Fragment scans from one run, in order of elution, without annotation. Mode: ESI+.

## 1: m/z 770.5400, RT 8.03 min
strong (>30%): 395.391 497.540 630.204 707.459 726.701 753.635
medium (5-30%): 171.218 245.260 334.287 340.041 365.685 374.716 394.660 421.738 478.284 558.328 570.453 588.446 627.626 628.752 681.313 695.956 711.669 712.714 721.581 735.544 740.825 752.435

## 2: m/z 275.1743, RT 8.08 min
strong (>30%): 257.295
medium (5-30%): 149.122 187.199 189.161 203.127 205.865 229.269 234.041 239.204 243.295 248.121
weak (<5%): 240.258

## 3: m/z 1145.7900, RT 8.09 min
strong (>30%): 640.357 820.348 854.838 857.421 953.680 999.470 1031.947 1047.639 1054.033 1085.243
medium (5-30%): 265.930 268.982 323.885 412.710 469.208 552.185 609.461 692.354 794.901 805.456 860.750 862.548 898.730 902.719 907.625 1003.609 1059.916 1109.900

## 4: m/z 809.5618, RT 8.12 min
strong (>30%): 434.430 602.947 736.680 777.559 780.565
medium (5-30%): 303.347 311.362 380.820 415.104 515.370 522.552 527.411 573.713 582.981 618.291 631.415 668.460 716.082 720.560 723.143 724.807 734.583 747.297 749.481 763.823 774.746 791.797 794.584

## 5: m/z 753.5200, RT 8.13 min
strong (>30%): 376.416 377.424 378.406

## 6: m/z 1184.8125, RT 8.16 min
strong (>30%): 591.408 619.370 627.575 723.058 735.764 790.939 810.403 868.671 903.928 917.714 994.927 1090.762 1098.764 1102.043 1155.900 1166.928
medium (5-30%): 305.171 391.842 446.174 545.515 612.547 641.351 961.331 966.434 968.736 1056.274 1103.716 1129.735

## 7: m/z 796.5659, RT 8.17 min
strong (>30%): 211.240 258.183 371.342 387.432 422.373 451.282 481.266 503.723 534.698 550.609 561.440 620.638 641.847 655.464 665.326 671.553 713.394 721.272 726.019 733.692 734.918 737.275 749.746 765.605 767.422 775.736 779.700 780.419

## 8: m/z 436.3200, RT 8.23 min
strong (>30%): 377.405
medium (5-30%): 376.402 418.330 419.289

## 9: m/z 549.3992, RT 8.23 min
strong (>30%): 156.138 174.148
medium (5-30%): 98.096 376.258

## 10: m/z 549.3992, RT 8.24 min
strong (>30%): 376.451 531.621
medium (5-30%): 156.165 174.184 530.867

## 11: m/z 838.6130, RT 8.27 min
strong (>30%): 208.160 631.817 653.793 740.801 751.734 775.738 794.455 820.649
medium (5-30%): 455.471 491.496 493.653 507.373 522.525 544.423 673.743 722.825 733.805 739.647 742.560 754.421 757.692 778.273 780.244 784.089 785.250 808.228 821.851 830.191

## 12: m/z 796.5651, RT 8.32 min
strong (>30%): 677.835 694.550 722.567 738.936 769.173 775.375 778.773
medium (5-30%): 245.971 253.274 255.902 274.096 350.137 368.329 370.811 420.371 495.163 497.537 514.749 517.425 526.564 637.013 639.032 644.478 664.850 696.681 718.788 761.377 779.865

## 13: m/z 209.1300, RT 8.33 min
strong (>30%): 153.048 191.223
medium (5-30%): 149.185 181.194 192.016

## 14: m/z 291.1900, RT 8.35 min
strong (>30%): 209.178 273.231 274.311
medium (5-30%): 149.119 163.169 189.160 203.242 231.223 235.148 245.240 249.128 255.316 259.206
weak (<5%): 123.157 169.180 179.112 218.256 219.102 221.270

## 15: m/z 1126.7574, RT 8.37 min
strong (>30%): 430.447 566.376 620.378 816.562 850.555 897.522 910.885 1036.685 1039.821 1052.098 1066.928 1109.832
medium (5-30%): 347.360 617.251 707.459 791.951 826.628 844.630 867.539 882.890 893.400 984.916 988.538 999.236 1048.494 1091.066 1102.216 1108.453

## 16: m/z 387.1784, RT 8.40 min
strong (>30%): 105.098 281.204
medium (5-30%): 119.111 127.079 233.168 263.180 265.177 369.360
weak (<5%): 97.074 145.063 245.205

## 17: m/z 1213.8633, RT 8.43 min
strong (>30%): 458.010 477.943 519.426 1123.305 1125.862 1129.009 1196.320 1202.330
medium (5-30%): 375.441 381.698 713.008 793.076 857.194 907.855 941.974 950.888 968.779 993.626 1010.700 1012.384 1087.699 1112.539 1116.109 1127.206 1143.652 1145.820 1178.883 1195.709

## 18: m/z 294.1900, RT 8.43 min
strong (>30%): 294.189
medium (5-30%): 209.128 210.112 210.131
weak (<5%): 126.055 211.115 219.113 220.116 275.176 276.178

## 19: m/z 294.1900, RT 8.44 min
strong (>30%): 209.190 210.183 211.123 276.289
medium (5-30%): 195.202 238.055

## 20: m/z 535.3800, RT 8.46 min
strong (>30%): 142.122 160.133
medium (5-30%): 376.259

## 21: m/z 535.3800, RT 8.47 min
strong (>30%): 376.428 517.571
medium (5-30%): 142.189 377.049 516.902 518.226

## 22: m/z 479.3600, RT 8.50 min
strong (>30%): 376.417 377.457
medium (5-30%): 419.197 421.439 434.532 435.498 436.683 447.423 461.541
weak (<5%): 420.366 460.443

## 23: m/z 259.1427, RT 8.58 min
strong (>30%): 203.200 217.169
medium (5-30%): 149.112 185.210 201.215 213.243 215.237 231.222 242.286
weak (<5%): 187.207 227.280

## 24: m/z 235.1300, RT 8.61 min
strong (>30%): 217.249
medium (5-30%): 179.144 189.200 217.853

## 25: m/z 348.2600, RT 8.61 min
strong (>30%): 348.263
medium (5-30%): 292.201 306.180
weak (<5%): 105.027 136.061 185.180 191.130 259.142 261.920 264.134 320.089 332.902

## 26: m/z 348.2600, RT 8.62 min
strong (>30%): 292.304 306.229 330.348
medium (5-30%): 213.158 264.220 316.231 331.310
weak (<5%): 273.156 303.316

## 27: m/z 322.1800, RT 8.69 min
strong (>30%): 304.346
medium (5-30%): 140.065 151.168 222.208 223.122 238.294 239.174 248.305 267.159 276.348 277.330 291.344 305.259
weak (<5%): 181.231 295.319

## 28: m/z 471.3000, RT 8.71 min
strong (>30%): 102.114 184.211 302.304 424.469 453.441
medium (5-30%): 123.140 128.167 185.015 355.423 367.309 385.299 397.427 407.401 410.503 411.356 426.460 439.432 454.431
weak (<5%): 435.375 452.477

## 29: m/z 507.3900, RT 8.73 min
strong (>30%): 132.176 395.404 489.579
medium (5-30%): 387.396 408.497 420.482 431.477 447.305 449.509 462.508 471.424 475.546 490.433
weak (<5%): 435.528

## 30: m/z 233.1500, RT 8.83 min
strong (>30%): 135.139 149.188 205.241
medium (5-30%): 159.133 161.207 173.181 177.186 187.173 189.225
weak (<5%): 162.179 206.087

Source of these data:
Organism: Homo sapiens
Mass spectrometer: LTQ Orbitrap Velos
Preparation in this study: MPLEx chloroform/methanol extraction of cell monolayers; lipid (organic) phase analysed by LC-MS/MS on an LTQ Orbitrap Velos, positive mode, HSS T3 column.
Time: 36 h
Treatment: icMERS-CoV infection
Method: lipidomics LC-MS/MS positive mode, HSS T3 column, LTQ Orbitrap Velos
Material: primary human airway epithelial cells
Study: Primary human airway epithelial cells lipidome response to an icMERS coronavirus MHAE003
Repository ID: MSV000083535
